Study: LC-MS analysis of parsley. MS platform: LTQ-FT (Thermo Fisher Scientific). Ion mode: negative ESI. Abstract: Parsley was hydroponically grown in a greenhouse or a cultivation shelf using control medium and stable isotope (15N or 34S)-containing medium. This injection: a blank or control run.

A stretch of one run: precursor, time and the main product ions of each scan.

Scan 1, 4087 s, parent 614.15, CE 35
414.27	446
517.90	582
540.26	481
567.59	499
568.43	506
570.84	490
577.59	999
586.31	991
594.64	469
596.01	913

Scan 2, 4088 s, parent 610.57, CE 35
279.73	256
347.38	119
499.26	199
514.45	999
542.70	210
548.41	222
565.17	106
572.12	128
574.59	207
591.83	447

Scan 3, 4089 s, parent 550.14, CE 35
201.62	149
219.81	644
436.35	52
454.26	999
487.42	52
503.32	57
514.27	508
518.16	66
541.68	51

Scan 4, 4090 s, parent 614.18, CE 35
313.19	307
502.23	328
516.58	344
518.38	286
546.51	453
567.80	999
569.96	585
577.31	421
578.31	834
596.31	661

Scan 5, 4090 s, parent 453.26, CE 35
201.00	105
381.38	77
407.40	999
434.77	120
435.44	129

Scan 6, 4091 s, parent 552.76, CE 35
203.91	113
219.95	95
221.85	691
456.25	999
457.38	152
507.70	91
514.12	151
515.58	91
516.24	213
517.23	112

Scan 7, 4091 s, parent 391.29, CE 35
120.91	43
301.04	43
309.32	41
327.48	171
345.18	999
347.31	66
355.10	93
373.21	227
374.28	56
381.91	47

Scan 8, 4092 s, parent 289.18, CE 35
271.27	999

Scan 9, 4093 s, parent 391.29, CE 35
300.86	83
323.13	56
327.29	267
345.16	999
345.87	167
347.21	83
353.22	89
362.10	74
373.17	262
383.09	47

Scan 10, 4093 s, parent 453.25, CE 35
200.89	62
390.07	69
407.32	999
415.15	45
417.21	76
435.11	178

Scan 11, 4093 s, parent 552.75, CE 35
203.86	173
221.87	953
223.10	89
367.10	55
454.42	69
456.33	999
457.33	141
506.23	68
514.27	238
516.66	185

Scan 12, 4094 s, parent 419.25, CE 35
337.34	190
355.27	536
372.51	103
373.30	999
381.20	151
384.06	92
395.01	51
399.08	58
400.50	97
401.13	197

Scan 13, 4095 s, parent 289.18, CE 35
271.22	999

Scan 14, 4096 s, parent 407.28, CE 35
292.87	65
294.31	52
310.94	837
312.00	68
329.46	43
343.33	387
361.26	580
389.36	999

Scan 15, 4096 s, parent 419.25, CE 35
279.54	42
355.26	999
373.29	954
375.19	115
383.39	151
384.21	85
401.16	122

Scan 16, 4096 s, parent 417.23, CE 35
277.46	57
353.38	648
371.27	999
373.44	87
374.05	60
379.20	132
381.22	143
382.38	122
399.14	331
400.24	77

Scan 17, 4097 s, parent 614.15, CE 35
381.04	285
470.83	637
484.22	556
518.03	267
546.88	260
564.44	267
568.27	646
569.59	627
596.18	999
614.28	477

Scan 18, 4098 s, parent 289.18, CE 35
271.23	999
273.15	44

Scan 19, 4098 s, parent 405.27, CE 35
293.00	80
311.05	908
311.94	56
325.60	58
329.37	40
338.99	42
343.37	379
361.18	460
363.93	40
389.29	999

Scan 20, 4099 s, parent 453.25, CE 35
407.35	999
435.22	95

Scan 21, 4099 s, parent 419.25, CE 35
239.13	68
257.28	85
337.40	284
355.27	704
373.23	999
375.28	95
382.98	253
383.93	124
401.12	187
403.60	156

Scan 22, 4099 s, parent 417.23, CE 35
217.28	98
335.25	663
353.29	999
371.20	756
373.30	121
381.32	294
389.31	94
398.90	519
399.59	215
411.29	118

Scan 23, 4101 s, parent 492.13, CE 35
445.57	111
446.50	48
454.23	499
455.43	378
456.30	999

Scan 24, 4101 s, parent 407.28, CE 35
292.94	95
311.04	918
311.97	72
325.30	66
329.52	88
335.05	56
343.32	404
361.15	625
371.30	57
389.26	999

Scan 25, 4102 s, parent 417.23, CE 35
335.42	58
348.99	54
353.34	751
355.45	52
371.12	999
379.27	63
380.29	49
381.25	225
382.06	61
399.30	787

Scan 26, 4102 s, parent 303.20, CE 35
285.26	999

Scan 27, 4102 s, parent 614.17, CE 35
395.92	221
516.21	289
560.16	264
561.48	194
568.22	999
570.40	225
571.64	255
591.18	224
594.94	378
613.80	342

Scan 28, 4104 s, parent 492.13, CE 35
445.37	140
454.23	529
455.21	334
456.29	999

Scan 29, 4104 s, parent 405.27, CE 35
341.38	322
359.34	999
387.23	94

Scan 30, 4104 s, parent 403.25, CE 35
245.11	46
306.98	53
335.24	40
339.32	661
357.19	999
358.55	83
359.16	45
385.32	419
387.50	53
402.91	71

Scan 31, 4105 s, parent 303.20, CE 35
285.21	999

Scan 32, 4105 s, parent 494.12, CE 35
219.94	62
447.43	103
448.40	59
455.36	291
456.32	999
457.27	461
458.23	799
476.13	134

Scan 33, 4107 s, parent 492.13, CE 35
445.39	147
446.38	67
454.27	514
455.47	432
456.35	999

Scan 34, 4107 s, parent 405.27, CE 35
341.25	278
359.33	999
369.31	45
387.53	49

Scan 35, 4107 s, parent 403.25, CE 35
275.06	76
335.07	74
339.37	861
357.14	999
359.03	63
366.82	139
385.32	368

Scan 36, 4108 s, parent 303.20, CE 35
285.21	999
287.26	51

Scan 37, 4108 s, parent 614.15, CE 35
301.17	346
410.31	393
416.17	764
482.78	330
518.20	472
551.49	570
568.09	999
573.66	316
577.27	436
596.22	796

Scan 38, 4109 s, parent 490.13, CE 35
454.30	999

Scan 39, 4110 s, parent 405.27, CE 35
341.28	306
359.34	999
387.37	55

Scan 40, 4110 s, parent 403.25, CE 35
213.57	40
273.18	59
331.14	41
339.33	473
357.22	999
384.75	46
385.63	153

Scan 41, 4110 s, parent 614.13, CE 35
189.97	186
342.19	241
516.46	210
552.04	338
567.20	199
570.31	200
571.11	263
582.21	409
595.04	362
596.34	999

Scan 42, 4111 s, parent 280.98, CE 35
218.91	83
235.06	106
237.09	331
238.38	50
239.26	202
263.12	941
265.09	999

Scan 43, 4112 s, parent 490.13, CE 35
444.17	46
454.20	999

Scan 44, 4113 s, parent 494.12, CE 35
398.32	45
431.34	50
447.48	197
448.38	120
455.58	320
456.20	999
457.36	447
458.27	897
475.84	103

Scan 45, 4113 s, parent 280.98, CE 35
138.98	45
153.04	45
213.24	80
234.94	162
236.99	729
239.15	68
253.31	113
263.14	999
265.18	744

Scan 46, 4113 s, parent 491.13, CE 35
445.33	119
454.26	999
455.26	411

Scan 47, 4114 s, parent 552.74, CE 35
203.93	172
219.70	132
221.90	790
454.34	133
456.27	999
457.43	189
506.63	103
514.31	204
516.38	284
534.55	131

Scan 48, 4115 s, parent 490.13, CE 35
454.22	999

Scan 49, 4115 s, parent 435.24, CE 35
321.30	317
335.21	405
339.26	312
353.39	354
389.05	999
392.07	182
397.09	238
399.21	451
400.25	249
417.16	198

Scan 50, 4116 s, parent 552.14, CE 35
203.91	166
221.94	537
455.27	76
456.33	999
477.85	44
506.32	75
514.36	161
516.24	230
533.47	57
543.84	61

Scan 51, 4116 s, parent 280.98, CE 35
98.86	54
201.11	72
222.90	70
235.00	215
236.99	551
253.29	89
261.40	70
263.04	899
265.08	999
277.39	100

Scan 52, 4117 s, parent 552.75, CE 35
203.77	87
221.22	151
221.89	721
456.21	999
457.22	142
506.47	122
514.13	174
515.41	137
516.63	205
534.35	85

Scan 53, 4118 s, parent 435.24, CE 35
321.37	328
335.30	589
353.14	372
371.48	348
389.07	999
391.09	386
399.27	579
400.22	340
417.11	235
418.03	348

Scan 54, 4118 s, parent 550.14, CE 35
203.83	163
221.94	482
454.20	93
456.33	999
478.03	98
479.75	74
508.13	73
514.40	209
516.11	320
534.15	56

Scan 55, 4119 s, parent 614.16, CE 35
299.35	439
357.25	471
500.94	443
521.31	400
546.04	402
570.32	999
583.42	861
586.28	711
595.76	971
596.66	847

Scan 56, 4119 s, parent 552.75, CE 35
203.85	234
219.81	79
221.84	660
222.81	89
456.28	999
457.14	147
506.18	78
514.23	142
516.21	396
517.39	43

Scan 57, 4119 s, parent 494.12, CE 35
328.30	42
433.07	48
448.02	42
455.22	300
456.26	999
457.24	278
458.23	577
475.30	87
484.88	51

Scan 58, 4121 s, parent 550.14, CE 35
201.84	276
219.88	637
257.83	50
454.20	999
504.18	76
514.21	434
531.78	129

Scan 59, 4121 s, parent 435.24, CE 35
322.10	246
335.28	384
339.47	598
353.29	999
355.20	388
370.62	279
389.24	838
399.23	179
400.21	441
416.89	331

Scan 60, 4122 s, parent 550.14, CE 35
203.79	272
219.89	114
221.88	764
456.20	999
506.35	121
507.68	127
514.24	130
516.34	187
521.31	61
533.76	101

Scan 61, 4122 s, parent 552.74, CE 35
203.82	265
219.97	88
221.82	798
454.19	90
456.25	999
457.21	160
506.33	73
514.24	123
516.02	152
535.38	79

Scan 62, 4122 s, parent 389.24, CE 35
289.38	87
296.99	48
327.38	81
343.14	372
353.48	95
357.46	57
361.22	50
371.27	999
372.45	168
373.37	105

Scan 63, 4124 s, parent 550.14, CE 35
201.81	175
219.90	668
454.26	999
514.08	308
532.51	42

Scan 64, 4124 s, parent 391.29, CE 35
316.98	58
327.38	340
333.32	61
337.29	63
344.74	243
345.37	999
346.62	108
373.03	324
373.82	93
382.59	107

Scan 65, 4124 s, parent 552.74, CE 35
203.93	166
221.94	785
454.22	144
456.21	999
457.21	178
506.21	145
514.17	168
515.21	115
516.24	247
535.28	105

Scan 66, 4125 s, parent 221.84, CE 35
164.15	69
175.92	75
176.93	197
185.99	52
201.14	44
203.78	999
205.20	196
206.04	112
221.95	189

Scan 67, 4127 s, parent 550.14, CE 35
201.84	195
219.86	507
454.21	999
514.26	448
521.92	40
531.98	62
532.99	49

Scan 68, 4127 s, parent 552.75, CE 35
203.88	104
219.91	74
221.80	737
281.91	49
456.32	999
457.21	139
506.33	104
514.14	126
516.08	269
517.28	64

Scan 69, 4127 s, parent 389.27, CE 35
201.06	44
227.24	55
275.18	85
289.00	93
343.13	389
353.25	181
357.47	95
371.28	999
372.43	86
373.51	138

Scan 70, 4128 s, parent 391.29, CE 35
322.97	49
327.37	176
345.21	999
348.14	45
355.07	115
356.10	44
357.44	50
373.27	357
374.41	61

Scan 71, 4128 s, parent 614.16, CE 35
263.17	202
414.60	224
553.90	233
568.20	999
570.93	288
578.09	293
583.52	315
593.77	536
596.36	237
597.34	210

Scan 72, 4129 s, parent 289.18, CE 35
271.21	999

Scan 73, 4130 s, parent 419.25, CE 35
201.08	52
337.31	94
355.36	861
373.20	999
373.80	54
375.17	122
383.99	127
401.13	235
401.80	67
403.13	87

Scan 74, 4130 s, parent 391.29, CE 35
322.97	47
327.04	45
327.66	55
345.34	999
373.23	194

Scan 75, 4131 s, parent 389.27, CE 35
219.16	100
247.19	70
330.99	59
343.14	294
344.01	68
344.97	145
353.33	171
371.22	999
372.13	123
373.39	97

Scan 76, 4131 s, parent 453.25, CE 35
390.35	49
407.34	999
417.39	47
434.72	141

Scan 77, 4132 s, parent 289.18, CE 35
271.22	999

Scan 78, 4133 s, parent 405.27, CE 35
292.95	125
311.03	600
311.85	117
329.41	79
343.46	310
352.59	49
361.27	457
369.28	68
370.00	69
389.38	999

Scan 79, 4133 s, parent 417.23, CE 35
156.92	89
337.31	147
353.26	999
355.45	168
371.24	778
373.23	78
380.11	115
381.19	82
388.81	99
399.18	196

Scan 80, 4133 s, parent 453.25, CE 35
200.76	57
407.37	999
435.22	50

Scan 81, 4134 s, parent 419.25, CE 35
160.99	50
289.23	138
323.26	71
337.38	310
355.26	999
359.03	79
373.18	998
375.22	55
382.57	123
401.05	467

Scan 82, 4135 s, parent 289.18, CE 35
271.20	999

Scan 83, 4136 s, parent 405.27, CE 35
293.12	84
310.97	604
312.04	50
329.24	130
343.27	389
349.37	50
361.20	338
371.09	51
389.31	999
390.02	70

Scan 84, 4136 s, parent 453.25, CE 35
200.90	43
407.47	999
435.19	72

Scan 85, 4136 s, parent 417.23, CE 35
255.52	55
327.59	47
335.27	109
353.33	999
355.64	42
371.11	701
373.20	101
381.33	159
399.25	320
411.50	78

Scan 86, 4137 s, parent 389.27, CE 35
219.20	83
233.07	100
275.25	87
293.14	102
303.47	64
327.24	84
343.24	481
353.31	107
371.34	999
373.22	61

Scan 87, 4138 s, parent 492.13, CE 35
406.96	51
445.47	109
446.31	63
447.72	40
454.27	595
455.44	502
456.33	999

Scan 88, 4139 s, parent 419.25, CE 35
189.22	86
337.17	134
343.29	71
350.98	86
354.70	217
355.44	298
373.15	999
373.89	180
375.64	218
401.22	269

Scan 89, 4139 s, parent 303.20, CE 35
285.22	999

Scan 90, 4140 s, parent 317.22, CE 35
299.31	999

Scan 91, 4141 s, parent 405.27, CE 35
341.27	387
359.27	999
387.28	68

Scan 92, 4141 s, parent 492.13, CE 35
445.41	216
454.28	444
455.41	309
456.37	999

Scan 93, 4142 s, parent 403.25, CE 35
306.85	53
335.21	108
339.31	709
357.12	999
357.94	50
359.27	66
384.86	162
385.48	190
399.57	76

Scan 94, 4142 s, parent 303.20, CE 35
285.23	999

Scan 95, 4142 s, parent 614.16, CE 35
371.05	229
421.37	217
521.26	228
534.39	259
550.44	218
552.55	296
567.49	813
570.32	221
595.35	327
596.28	999

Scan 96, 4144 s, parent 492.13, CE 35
445.33	108
454.18	462
455.39	400
456.31	999

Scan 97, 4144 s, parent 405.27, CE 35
341.31	280
359.17	999
386.77	46
387.37	99

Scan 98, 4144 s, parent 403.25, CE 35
339.34	721
357.12	999
359.24	44
385.30	241

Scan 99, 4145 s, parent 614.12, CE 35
441.24	359
498.04	343
552.93	491
557.22	420
567.58	571
568.40	328
570.23	758
585.01	647
595.59	999
596.76	439

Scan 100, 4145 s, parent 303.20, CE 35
285.24	999

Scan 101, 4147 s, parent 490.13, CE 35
454.31	999

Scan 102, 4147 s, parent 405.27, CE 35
341.39	320
358.79	143
359.39	999
387.24	78

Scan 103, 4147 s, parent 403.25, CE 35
179.24	62
208.77	65
233.30	85
319.03	80
339.31	906
357.13	999
359.13	79
367.32	148
375.13	66
385.19	326

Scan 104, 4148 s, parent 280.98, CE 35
129.23	179
171.34	146
210.02	85
220.86	74
234.89	226
237.14	365
253.23	106
261.15	150
263.17	999
265.26	516

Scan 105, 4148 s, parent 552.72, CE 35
203.77	164
219.79	83
221.87	698
456.29	999
457.15	114
506.57	144
507.50	97
514.21	171
516.21	412
517.24	132

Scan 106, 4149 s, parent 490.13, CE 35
443.35	54
453.73	145
454.36	999

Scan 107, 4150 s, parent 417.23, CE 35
261.44	97
332.15	97
335.22	241
349.09	97
353.25	999
371.28	871
380.22	102
381.14	540
397.32	110
399.23	328

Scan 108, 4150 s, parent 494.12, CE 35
448.43	51
455.40	278
456.27	999
457.25	715
458.23	726
472.10	50
475.46	52
476.14	69
477.38	52

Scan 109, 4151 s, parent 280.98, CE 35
166.91	50
185.25	71
223.21	199
235.03	113
236.97	498
238.16	110
239.23	178
248.79	51
263.04	999
265.12	745

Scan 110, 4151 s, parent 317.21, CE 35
299.24	999

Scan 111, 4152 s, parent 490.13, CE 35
454.26	999

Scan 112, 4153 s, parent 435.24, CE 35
321.15	176
335.35	120
353.28	228
367.30	96
371.21	250
389.02	999
397.37	94
399.21	164
400.18	163
417.10	383

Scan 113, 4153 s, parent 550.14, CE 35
203.89	130
219.94	123
221.90	638
244.06	60
456.25	999
499.29	100
506.03	62
514.19	78
516.23	206
533.68	83

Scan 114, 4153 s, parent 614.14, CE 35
186.97	298
273.06	283
422.49	313
512.87	205
517.75	999
541.23	215
568.40	663
570.72	930
595.91	204
598.38	415

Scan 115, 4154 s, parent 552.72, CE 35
204.00	102
221.86	950
454.24	129
455.26	84
456.33	999
457.45	147
506.25	75
507.28	157
516.34	290
535.14	167

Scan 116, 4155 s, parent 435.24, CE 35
243.27	147
299.06	122
321.14	201
335.17	346
339.29	261
353.30	238
389.01	999
400.26	350
416.74	163
420.50	125

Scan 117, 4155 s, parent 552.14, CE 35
203.85	111
220.17	87
221.79	749
456.36	999
514.21	75
516.24	276
534.17	119

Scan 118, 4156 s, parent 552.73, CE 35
203.84	213
221.91	600
455.63	86
456.26	999
457.34	69
466.97	51
472.62	52
506.32	119
514.20	90
516.22	213
